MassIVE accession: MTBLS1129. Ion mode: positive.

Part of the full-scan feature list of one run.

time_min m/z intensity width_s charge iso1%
0.31 82.014 1.2e4 2 - -
0.31 186.635 1.2e4 2 - -
0.31 199.613 9.4e3 2 2 25
0.31 198.941 9.4e3 2 - -
0.31 262.010 9.0e3 2 - -
0.31 261.011 8.7e3 1 - -
0.31 124.040 8.5e3 2 - -
0.31 100.548 7.2e3 2 - -
0.31 125.038 6.5e3 2 - -
0.31 225.991 6.0e3 1 - -
0.31 341.103 5.2e3 2 - -
0.31 323.094 4.3e3 2 - -
0.31 216.953 4.0e3 2 - -
0.31 95.061 3.6e4 2 - -
0.31 204.136 2.0e4 1 - -
0.31 109.076 8.5e3 2 - -
0.31 342.101 7.6e3 2 - -
0.31 261.157 7.3e3 1 - -
0.31 126.103 6.6e3 2 - -
0.32 84.080 2.8e4 1 - -
0.32 432.201 1.2e4 1 - -
0.32 218.151 9.8e3 2 - -
0.32 262.143 6.1e3 2 - -
0.32 404.997 2.8e4 1 - -
0.32 420.972 2.0e4 1 - -
0.32 169.096 2.0e4 1 1 13
0.32 389.023 1.8e4 1 - -
0.32 489.123 1.5e4 1 - -
0.32 375.142 1.2e4 1 - -
0.32 288.923 1.0e4 1 - -
0.33 510.954 3.0e4 1 - -
0.33 459.103 2.7e4 1 - -
0.33 327.053 2.6e4 1 - -
0.33 320.871 2.5e4 1 - -
0.33 546.994 2.0e4 1 - -
0.33 304.897 2.0e4 1 - -
0.33 291.014 1.7e4 2 - -
0.33 189.162 1.7e4 2 - -
0.33 336.845 1.6e4 2 - -
0.33 361.002 1.4e4 1 - -
0.33 200.042 1.4e4 2 - -
0.33 479.003 1.4e4 1 - -
0.33 646.930 1.4e4 1 - -
0.33 426.990 1.2e4 1 - -
0.33 209.049 1.1e4 1 - -
0.33 630.955 1.0e4 1 - -
0.33 158.965 1.0e4 2 - -
0.33 456.845 7.6e3 2 - -
0.33 188.175 7.3e3 2 - -
0.33 475.078 6.5e3 1 - -
0.33 611.054 6.3e3 1 - -
0.33 471.136 5.1e3 2 - -
0.33 472.822 5.1e3 1 - -
0.33 798.880 4.9e3 1 - -
0.33 322.869 4.7e3 1 - -
0.33 540.812 4.1e3 1 - -
0.33 572.924 4.1e3 1 - -
0.33 426.824 3.7e4 1 3 58
0.33 219.083 3.6e4 2 - -
0.33 546.827 3.5e4 1 - -
0.33 231.988 3.4e4 2 - -
0.33 562.800 3.1e4 1 - -
0.33 290.850 3.0e4 1 - -
0.33 594.914 2.7e4 1 - -
0.33 510.788 2.6e4 1 - -
0.33 614.816 2.5e4 1 - -
0.33 387.009 2.2e4 1 - -
0.33 342.862 2.2e4 1 - -
0.33 530.854 2.0e4 1 - -
0.33 446.890 1.9e4 1 - -
0.33 480.840 1.8e4 1 - -
0.33 378.902 1.7e4 1 - -
0.33 698.777 1.7e4 1 - -
0.33 646.764 1.5e4 1 - -
0.33 371.032 1.5e4 1 - -
0.33 598.841 1.4e4 1 - -
0.33 260.899 1.4e4 1 - -
0.33 766.765 1.3e4 1 - -
0.33 412.850 1.2e4 1 - -
0.33 124.922 1.2e4 1 - -
0.33 578.775 1.2e4 1 - -
0.33 526.929 1.2e4 1 - -
0.33 428.822 9.9e3 1 - -
0.33 750.790 9.5e3 1 - -
0.33 367.966 9.5e3 1 - -
0.33 106.950 8.5e3 1 - -
0.33 376.975 8.4e3 1 - -
0.33 606.947 8.2e3 1 - -
0.33 596.917 7.2e3 1 - -
0.33 590.973 6.9e3 1 - -
0.33 351.992 6.1e3 1 - -
0.33 514.880 6.0e3 1 - -
0.33 571.931 4.0e3 2 - -
0.34 402.982 1.1e4 1 - -
0.34 197.101 1.0e4 2 - -
0.34 179.090 6.0e3 2 - -
0.34 239.921 3.3e4 2 - -
0.34 213.077 1.8e4 2 - -
0.34 212.853 1.2e4 1 - -
0.34 203.933 1.1e4 1 - -
0.35 364.908 1.7e4 1 - -
0.35 196.878 1.7e4 2 - -
0.35 298.068 1.2e4 1 - -
0.35 180.904 1.0e4 2 - -
0.35 156.078 3.6e4 2 - -
0.35 280.095 3.5e4 1 - -
0.35 158.092 3.3e4 1 - -
0.35 332.959 2.5e4 2 - -
0.35 110.071 2.5e4 2 - -
0.35 169.986 2.2e4 2 - -
0.35 185.960 1.9e4 2 - -
0.35 479.959 1.4e4 1 - -
0.35 369.029 1.2e4 2 - -
0.35 137.071 9.1e3 2 - -
0.35 353.053 9.0e3 1 - -
0.35 189.136 8.1e3 1 - -
0.35 432.228 6.3e3 1 - -
0.35 169.059 6.0e3 1 - -
0.35 162.956 5.9e3 2 - -
0.35 337.177 5.4e3 2 - -
0.35 151.048 5.2e3 2 - -
0.35 157.108 5.2e3 2 - -
0.35 346.210 4.6e3 1 - -
0.35 463.985 4.5e3 1 - -
0.35 414.002 4.3e3 2 - -
0.35 334.956 3.8e3 1 - -
0.36 291.132 3.8e4 2 - -
0.36 348.936 2.2e4 2 1 12
0.36 304.163 1.2e4 2 - -
0.36 331.199 9.9e3 1 1 37
0.36 320.976 8.9e3 2 - -
0.36 290.149 7.4e3 3 - -
0.36 467.975 7.4e3 2 - -
0.36 305.920 7.3e3 2 - -
0.36 124.999 6.1e3 2 - -
0.36 333.179 6.0e3 2 - -
0.36 321.895 5.9e3 2 - -
0.36 405.203 5.9e3 2 - -
0.36 301.186 5.8e3 2 - -
0.36 451.997 5.7e3 1 - -
0.36 442.006 4.9e3 2 - -
0.36 483.949 4.9e3 2 - -
0.36 391.194 4.8e3 2 - -
0.36 336.950 4.3e3 2 - -
0.36 238.046 4.0e3 1 - -
0.36 326.029 3.9e3 1 - -
0.36 375.203 3.9e3 1 - -
0.36 283.020 2.7e4 2 - -
0.36 489.117 2.3e4 2 - -
0.36 84.044 1.9e4 2 - -
0.36 159.076 1.9e4 2 - -
0.36 126.022 1.8e4 2 - -
0.36 298.995 1.5e4 2 - -
0.36 315.205 1.3e4 3 1 16
0.36 511.099 1.2e4 2 1 20
0.36 527.075 7.4e3 2 - -
0.36 221.187 7.1e3 2 - -
0.36 102.055 6.9e3 1 - -
0.36 241.032 5.5e3 2 - -
0.36 305.005 4.7e3 2 - -
0.36 235.024 4.6e3 2 - -
0.36 445.991 4.0e3 2 - -
0.36 340.023 3.9e3 2 - -
0.37 365.107 2.0e4 2 - -
0.37 381.082 1.9e4 2 1 15
0.37 284.081 1.1e4 2 - -
0.37 334.037 5.7e3 2 - -
0.37 324.049 5.3e3 2 - -
0.37 214.091 2.4e4 1 - -
0.37 292.108 1.5e4 2 - -
0.37 114.066 1.0e4 2 - -
0.37 370.076 7.9e3 3 - -
0.37 310.115 7.5e3 2 - -
0.38 90.055 3.5e4 2 - -
0.38 332.096 2.2e4 2 - -
0.38 274.093 1.6e4 2 - -
0.38 262.100 7.5e3 2 - -
0.38 487.034 6.9e3 2 - -
0.38 568.190 5.6e3 2 - -
0.38 471.063 3.9e3 1 - -
0.38 134.118 3.4e4 2 1 6
0.38 689.217 3.0e4 2 1 20
0.38 705.191 2.6e4 2 1 22
0.38 348.072 1.9e4 3 - -
0.38 298.055 1.1e4 2 - -
0.38 260.172 6.6e3 2 - -
0.38 317.196 6.2e3 2 - -
0.38 471.331 4.8e3 2 - -
0.38 177.007 4.8e3 5 - -
0.39 345.215 3.3e4 2 1 16
0.39 343.210 3.0e4 2 - -
0.39 546.304 2.1e4 2 1 28
0.39 244.168 1.3e4 3 - -
0.39 230.097 1.3e4 1 - -
0.39 228.978 1.2e4 2 - -
0.39 273.657 1.1e4 3 - -
0.39 374.221 9.2e3 2 - -
0.39 314.084 7.9e3 2 - -
0.39 276.120 7.8e3 2 - -
0.39 488.262 6.7e3 2 - -
0.39 851.272 5.9e3 2 - -
0.39 371.062 5.7e3 2 - -
0.39 369.251 5.3e3 2 1 34
0.39 225.207 5.3e3 2 - -
0.39 431.240 4.6e3 3 - -
0.39 867.241 4.4e3 1 - -
0.39 417.253 4.2e3 1 - -
0.39 716.400 4.0e3 1 - -
0.39 403.088 3.9e3 2 - -
0.40 170.075 2.4e4 1 - -
0.40 272.173 2.3e4 2 - -
0.40 541.302 2.2e4 2 - -
0.40 188.128 1.9e4 2 - -
0.40 112.050 1.8e4 2 - -
0.40 327.071 1.7e4 2 - -
0.40 263.018 1.6e4 3 - -
0.40 125.071 1.5e4 2 - -
0.40 517.266 1.3e4 1 - -
0.40 360.225 1.2e4 1 - -
0.40 373.224 1.1e4 1 - -
0.40 346.041 9.9e3 2 - -
0.40 483.297 9.1e3 2 - -
0.40 362.015 8.1e3 2 - -
0.40 324.060 7.7e3 1 - -
0.40 428.290 7.7e3 2 - -
0.40 375.224 7.2e3 2 - -
0.40 136.062 6.3e3 1 - -
0.40 187.109 5.8e3 2 - -
0.40 386.242 5.7e3 2 - -
0.40 430.238 5.5e3 2 - -
0.40 315.060 5.5e3 2 - -
0.40 572.382 5.3e3 1 - -
0.40 228.081 5.1e3 2 - -
0.40 358.704 5.0e3 2 - -
0.40 473.278 4.9e3 2 - -
0.40 279.096 4.7e3 2 - -
0.40 432.247 4.7e3 2 - -
0.40 303.204 4.6e3 2 - -
0.40 402.238 4.5e3 3 - -
0.40 499.120 4.2e3 2 - -
0.40 359.205 4.1e3 3 - -
0.40 282.119 3.9e3 2 - -
0.40 383.169 3.9e3 2 - -
0.40 603.305 3.9e3 2 1 63
0.40 176.038 3.7e4 2 - -
0.40 194.049 1.9e4 2 - -
0.40 271.154 1.8e4 2 - -
0.40 192.160 1.3e4 2 - -
0.40 216.032 8.7e3 3 - -
0.40 172.134 6.4e3 2 - -
0.41 405.211 1.8e4 2 - -
0.41 204.380 2.6e4 1 - -
0.41 136.932 1.6e4 9 - -
0.41 145.050 1.4e4 2 - -
0.41 191.974 4.4e3 4 - -
0.42 193.931 6.4e3 8 - -
0.42 203.053 2.0e4 3 - -
0.42 204.998 8.1e3 7 - -
0.42 161.981 4.9e3 8 - -
0.42 147.114 4.5e3 7 - -
0.42 261.057 4.5e3 4 - -
0.43 265.023 8.7e3 8 - -
0.44 236.073 1.1e4 8 - -
0.44 218.983 9.3e3 7 - -
0.44 292.199 4.4e3 3 - -
0.44 218.154 4.2e3 5 - -
0.46 195.969 1.9e4 9 - -
0.46 169.038 4.4e3 4 - -
0.48 123.040 5.3e3 6 - -
0.51 156.043 7.4e3 6 - -
0.51 146.029 4.6e3 6 - -
0.52 159.969 1.0e4 6 - -
0.52 316.055 3.4e4 1 - -
0.52 241.981 2.7e4 2 - -
0.52 273.957 2.6e4 1 - -
0.52 141.001 1.5e4 2 - -
0.52 131.087 1.2e4 2 - -
0.52 77.039 1.1e4 2 - -
0.52 88.022 9.5e3 1 - -
0.52 280.097 9.3e3 2 - -
0.52 375.211 4.8e3 2 - -
0.53 277.103 2.4e4 2 - -
0.53 125.070 1.4e4 2 - -
0.53 160.134 1.0e4 2 1 11
0.53 136.062 4.2e3 2 - -
0.53 140.068 4.1e3 2 - -
0.53 247.044 1.4e4 3 - -
0.53 202.038 1.2e4 2 - -
0.54 189.124 1.2e4 2 - -
0.54 273.653 7.9e3 2 - -
0.54 266.073 7.1e3 1 - -
0.54 304.160 4.3e3 2 - -
0.54 112.051 1.9e4 2 - -
0.54 327.067 1.7e4 3 1 13
0.54 186.113 1.1e4 2 - -
0.54 113.035 9.7e3 1 - -
0.54 324.061 9.6e3 2 - -
0.54 362.009 6.6e3 3 - -
0.54 346.040 6.5e3 2 - -
0.54 279.092 5.7e3 6 - -
0.54 211.107 4.3e3 1 - -
0.55 262.130 1.1e4 2 - -
0.55 192.159 8.3e3 2 - -
0.55 272.173 4.8e3 3 - -
0.55 365.007 4.0e3 2 - -
0.55 110.009 1.3e4 10 - -
0.55 226.961 1.3e4 3 - -
0.55 201.007 1.2e4 2 - -
0.55 278.054 1.1e4 1 - -
0.55 234.028 1.0e4 2 - -
0.55 139.018 9.2e3 7 - -
0.55 110.976 8.9e3 3 - -
0.55 136.024 8.1e3 3 - -
0.55 309.049 7.5e3 2 - -
0.55 167.511 5.2e3 3 - -
0.56 188.024 3.4e4 3 - -
0.56 113.964 2.2e4 211 1 5
0.56 170.013 1.6e4 3 - -
0.56 346.997 1.5e4 3 - -
0.56 152.003 1.3e4 2 - -
0.56 203.040 9.0e3 2 - -
0.56 297.014 7.5e3 3 - -
0.56 252.988 6.8e3 2 - -
0.56 393.001 6.7e3 3 - -
0.56 154.035 4.1e3 3 - -
0.56 204.380 2.3e4 2 - -
0.56 145.049 1.2e4 2 - -
0.56 158.505 5.2e3 3 - -
0.56 290.135 4.8e3 2 - -
0.57 302.970 9.0e3 3 - -
0.57 96.045 4.5e3 2 - -
0.58 337.057 4.5e3 2 - -
0.59 265.023 1.5e4 5 - -
0.59 324.046 1.6e4 2 1 13
0.59 308.093 7.6e3 4 - -
0.60 308.089 7.0e3 2 - -
0.60 258.946 4.7e3 4 - -
0.60 300.010 4.7e3 3 - -
0.60 357.036 2.1e4 2 1 18
0.60 110.035 2.0e4 2 - -
0.60 205.021 1.9e4 3 1 22
0.60 193.004 1.8e4 3 - -
0.60 374.027 1.5e4 2 1 14
0.60 272.967 1.5e4 3 - -
0.60 409.002 1.2e4 2 1 13
0.60 311.030 1.0e4 2 1 16
0.60 156.019 6.5e3 2 2 18
0.60 239.009 6.3e3 2 - -
0.60 120.019 4.8e3 3 - -
0.60 216.020 3.9e3 2 - -
0.60 108.514 3.9e3 2 - -
0.61 237.989 1.8e4 3 - -
0.61 295.064 1.0e4 3 - -
0.61 117.519 8.4e3 3 - -
0.61 236.970 7.7e3 2 - -
0.63 258.943 4.5e3 6 - -
0.64 110.008 1.2e4 3 - -
0.64 229.155 8.4e3 3 - -
0.64 160.987 7.5e3 4 - -
0.67 282.119 2.3e4 3 1 11
0.67 405.208 1.8e4 3 1 17
0.67 150.077 7.2e3 3 - -
0.68 255.003 8.3e3 5 - -
0.68 428.286 5.0e3 3 1 29
0.68 223.032 4.0e3 5 - -
0.68 136.014 2.5e4 3 - -
0.68 158.154 1.6e4 4 1 12
0.68 343.020 5.8e3 3 - -
0.68 125.517 4.6e3 4 - -
0.69 110.035 1.5e4 2 - -
0.69 130.050 1.3e4 4 - -
0.69 250.025 9.4e3 3 - -
0.69 296.031 7.2e3 4 1 29
0.69 223.029 3.9e3 3 2 21
0.70 232.013 7.2e3 3 - -
0.70 273.041 6.9e3 3 - -
0.70 386.240 6.9e3 3 1 23
0.70 320.946 5.9e3 4 - -
0.70 278.020 5.4e3 4 - -
0.70 290.134 3.9e3 4 - -
0.70 241.156 7.1e3 5 - -
0.73 128.951 1.4e4 343 - -
0.74 139.988 4.1e3 16 - -
0.75 279.092 5.1e3 9 - -
0.75 203.034 1.4e4 12 - -
0.76 159.968 1.5e4 77 - -
0.76 220.023 7.2e3 3 - -
0.77 187.056 1.0e4 22 - -
0.79 118.123 6.7e3 14 - -
0.79 279.096 5.3e3 7 - -
0.79 173.001 4.0e3 16 - -
0.81 206.048 7.0e3 6 - -
0.82 258.130 4.4e3 3 - -
0.82 397.004 4.2e3 6 1 24
0.82 181.026 8.8e3 4 - -
0.82 380.995 6.7e3 6 1 11
0.82 412.981 6.5e3 6 - -
0.83 313.052 1.6e4 6 - -
0.83 180.541 5.3e3 6 - -
0.83 113.036 3.6e4 6 - -
